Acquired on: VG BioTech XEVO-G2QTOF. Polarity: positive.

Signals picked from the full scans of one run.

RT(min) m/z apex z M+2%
2.32 418.209 3.4e2 - -
2.33 190.087 7.4e2 - -
2.33 549.160 5.0e2 1 -
2.34 132.053 7.0e2 - -
2.34 302.125 5.1e2 - -
2.34 369.121 4.6e2 - -
2.34 195.122 3.6e2 - -
2.35 178.050 4.1e2 - -
2.35 241.120 3.6e2 - -
2.36 89.507 3.4e2 - -
2.36 112.019 4.0e2 - -
2.36 302.120 3.6e2 - -
2.37 169.977 3.4e2 - -
2.38 200.092 4.0e2 - -
2.39 89.508 6.0e2 - -
2.39 221.090 3.6e2 - -
2.39 384.115 4.0e2 - -
2.39 124.040 3.5e2 - -
2.40 184.988 3.6e2 - -
2.40 365.192 4.4e2 - -
2.40 171.147 3.6e2 - -
2.41 158.083 6.9e2 - -
2.41 169.051 4.5e2 - -
2.42 171.994 3.7e2 - -
2.42 182.986 5.8e2 - -
2.42 121.087 4.6e2 - -
2.42 350.184 3.3e2 - -
2.42 89.508 4.7e2 - -
2.43 112.019 3.7e2 - -
2.43 167.092 5.8e2 - -
2.44 241.055 3.6e2 - -
2.44 227.104 7.0e2 - -
2.44 221.092 5.0e2 - -
2.44 145.049 4.0e2 - -
2.44 349.020 3.3e2 - -
2.45 312.132 4.4e2 - -
2.45 96.962 4.6e2 - -
2.46 227.103 5.2e2 - -
2.46 333.058 4.1e2 - -
2.46 154.991 3.3e2 - -
